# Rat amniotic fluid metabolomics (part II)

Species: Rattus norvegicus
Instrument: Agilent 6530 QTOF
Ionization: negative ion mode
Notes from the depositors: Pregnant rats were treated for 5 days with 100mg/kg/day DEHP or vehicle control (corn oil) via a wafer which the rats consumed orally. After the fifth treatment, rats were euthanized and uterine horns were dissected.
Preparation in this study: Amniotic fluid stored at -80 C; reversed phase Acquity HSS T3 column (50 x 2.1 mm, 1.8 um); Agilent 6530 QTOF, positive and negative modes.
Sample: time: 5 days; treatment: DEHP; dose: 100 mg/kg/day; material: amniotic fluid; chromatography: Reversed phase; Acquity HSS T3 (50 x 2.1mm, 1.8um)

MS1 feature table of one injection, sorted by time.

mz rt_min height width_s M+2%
146.935 18.34 1.3e3 14 -
230.957 18.34 9.8e2 6 -
631.237 18.38 1.0e3 4 -
631.244 18.39 1.0e3 4 -
268.116 18.40 1.0e3 5 -
170.870 18.40 1.2e3 67 -
267.848 18.43 1.1e3 4 -
136.892 18.44 9.5e2 12 -
224.062 18.45 1.3e3 39 -
230.954 18.48 1.2e3 29 -
221.842 18.49 1.2e3 8 -
516.285 18.50 1.0e3 11 -
221.845 18.51 1.0e3 3 -
178.971 18.51 1.0e3 3 -
215.165 18.54 1.5e3 13 -
128.950 18.56 1.3e3 6 -
270.209 18.56 1.1e3 3 -
192.927 18.57 1.1e3 34 -
541.338 18.62 5.1e3 5 -
279.868 18.62 1.1e3 4 -
224.064 18.62 1.0e3 3 -
221.845 18.62 1.0e3 8 -
531.309 18.63 2.5e3 5 -
235.922 18.63 1.0e3 9 -
533.309 18.63 1.0e3 5 -
154.987 18.64 1.0e3 6 -
280.622 18.65 1.6e3 45 -
146.935 18.65 1.5e3 4 -
255.824 18.65 1.3e3 8 -
395.244 18.65 1.3e3 5 -
136.893 18.65 1.1e3 8 -
283.112 18.67 1.4e3 20 -
581.242 18.70 1.0e3 5 -
175.959 18.70 1.2e3 101 -
219.847 18.71 1.5e3 18 -
178.969 18.71 1.1e3 3 -
102.956 18.73 3.7e3 762 -
249.111 18.73 1.0e3 3 -
281.864 18.76 9.9e2 32 -
291.159 18.77 1.4e3 4 -
207.933 18.77 1.1e3 4 -
132.941 18.77 1.1e3 13 -
134.891 18.80 2.3e3 37 -
235.924 18.82 1.2e3 3 -
271.835 18.82 9.8e2 28 -
146.934 18.86 1.3e3 19 -
267.849 18.86 1.3e3 30 -
221.842 18.86 1.1e3 20 -
129.973 18.86 9.8e2 29 -
207.935 18.88 1.0e3 5 -
173.925 18.93 1.6e3 7 -
211.917 18.93 1.2e3 76 -
627.285 18.94 2.4e3 5 -
609.326 18.94 2.0e3 5 -
215.869 18.94 1.7e3 91 -
104.954 18.95 1.4e3 44 -
464.303 18.97 2.7e3 5 -
281.862 18.98 1.0e3 12 -
152.980 18.98 9.4e2 4 -
316.947 18.99 1.0e3 72 -
255.826 18.99 1.0e3 4 -
128.951 19.01 1.0e3 31 -
170.870 19.01 1.4e3 57 -
136.891 19.03 9.9e2 4 -
178.962 19.03 9.2e2 6 -
207.931 19.05 1.2e3 31 -
281.864 19.05 1.1e3 11 -
279.613 19.06 9.5e2 5 -
300.903 19.07 1.3e3 35 -
387.287 19.08 1.2e3 4 -
525.343 19.08 9.7e2 4 -
175.957 19.09 1.1e3 7 -
203.885 19.13 1.1e3 53 -
146.932 19.16 1.4e3 5 -
255.822 19.17 1.3e3 21 -
201.889 19.18 1.5e3 113 -
235.858 19.19 1.2e3 43 -
134.864 19.21 2.3e3 7 -
152.981 19.26 9.2e2 5 -
221.843 19.27 1.1e3 18 -
224.062 19.28 1.5e3 14 -
187.873 19.29 9.8e2 19 -
219.847 19.31 1.5e3 56 -
152.978 19.31 1.0e3 3 -
230.955 19.34 9.8e2 22 -
229.181 19.35 1.2e3 48 -
267.848 19.35 1.1e3 20 -
238.932 19.35 9.8e2 9 -
178.965 19.36 1.0e3 4 -
217.865 19.36 1.1e3 22 -
224.060 19.37 1.3e3 5 -
523.326 19.38 1.3e3 5 -
215.872 19.40 1.1e3 3 -
235.924 19.41 9.7e2 23 -
982.991 19.41 9.4e2 63 -
146.934 19.43 1.4e3 18 -
134.864 19.44 2.2e3 11 -
154.999 19.44 9.4e2 3 -
221.843 19.45 9.8e2 10 -
257.819 19.46 1.3e3 29 -
546.296 19.46 1.0e3 5 -
187.876 19.46 9.5e2 12 -
134.892 19.46 2.2e3 11 -
294.884 19.46 1.1e3 57 -
215.163 19.47 1.2e3 5 -
235.859 19.47 1.1e3 18 -
281.864 19.47 1.0e3 20 -
215.165 19.48 1.4e3 5 -
255.821 19.49 1.3e3 21 -
178.960 19.49 9.9e2 3 -
224.062 19.50 1.6e3 26 -
132.943 19.50 1.1e3 7 -
243.197 19.53 1.4e3 7 -
995.655 19.56 1.9e3 4 59
542.332 19.56 1.1e3 5 -
203.884 19.56 9.5e2 20 -
134.884 19.56 2.2e3 4 -
207.929 19.57 9.9e2 19 -
132.941 19.57 9.4e2 3 -
136.861 19.59 9.8e2 14 -
134.864 19.60 2.0e3 11 -
281.866 19.63 9.5e2 9 -
361.204 19.64 1.4e3 8 -
136.893 19.65 1.4e3 16 -
128.950 19.66 1.2e3 14 -
132.938 19.66 1.1e3 7 -
192.928 19.66 9.7e2 36 -
523.329 19.66 3.4e3 4 -
513.298 19.66 1.6e3 5 -
221.843 19.66 1.2e3 4 -
271.835 19.66 9.4e2 56 -
201.887 19.68 1.2e3 4 -
234.913 19.71 1.0e3 9 -
300.904 19.71 1.2e3 17 -
192.928 19.71 1.0e3 10 -
165.895 19.71 9.5e2 10 -
146.932 19.73 1.2e3 12 -
154.985 19.73 1.1e3 7 -
288.620 19.74 1.1e3 4 -
154.990 19.76 1.1e3 4 -
221.842 19.76 1.0e3 7 -
257.818 19.76 1.3e3 7 -
235.858 19.76 1.1e3 21 -
207.931 19.77 1.1e3 12 -
134.864 19.80 2.5e3 14 -
233.862 19.80 1.5e3 114 -
146.936 19.80 1.3e3 6 -
267.850 19.81 1.1e3 15 -
257.821 19.81 1.0e3 11 -
281.864 19.81 1.1e3 10 -
433.258 19.84 2.0e3 4 -
345.168 19.85 2.0e3 5 -
407.138 19.85 1.1e3 5 -
146.935 19.87 1.3e3 4 -
591.321 19.87 1.0e3 6 -
171.138 19.87 9.4e2 5 -
301.100 19.88 1.2e3 6 -
271.064 19.88 9.7e2 5 -
651.483 19.89 1.5e3 3 -
527.551 19.89 1.2e3 3 -
300.068 19.89 1.1e3 5 -
369.084 19.89 1.1e3 4 -
128.952 19.89 1.0e3 5 -
604.204 19.90 2.6e3 5 72
611.289 19.90 2.3e3 5 19
624.260 19.90 1.9e3 5 -
614.233 19.90 1.6e3 4 40
132.942 19.90 1.3e3 12 -
640.179 19.90 1.1e3 4 -
642.179 19.90 1.0e3 4 52
378.918 19.91 1.9e3 263 -
542.333 19.91 1.8e3 6 -
517.513 19.91 1.3e3 5 -
136.893 19.91 1.3e3 13 -
134.893 19.92 2.9e3 14 -
146.932 19.95 1.2e3 12 -
225.064 19.95 9.4e2 15 -
187.875 19.96 1.0e3 34 -
435.275 19.97 2.3e3 4 -
136.861 19.97 9.6e2 10 -
235.858 19.98 1.2e3 47 -
175.958 19.99 1.1e3 42 -
134.885 20.02 2.9e3 4 -
217.865 20.03 1.2e3 12 -
224.062 20.05 1.4e3 50 -
443.170 20.07 9.8e2 6 -
173.926 20.08 1.9e3 77 -
247.169 20.09 1.8e3 4 -
277.146 20.10 4.2e3 5 -
132.942 20.10 1.1e3 2 -
294.884 20.10 9.3e2 43 -
178.959 20.10 9.3e2 5 -
293.176 20.11 2.5e3 6 -
146.931 20.11 1.3e3 9 -
275.165 20.12 2.0e3 5 -
215.869 20.12 1.5e3 19 -
281.866 20.12 9.6e2 11 -
225.066 20.12 9.6e2 18 -
779.363 20.13 1.0e3 4 -
243.891 20.13 9.7e2 4 -
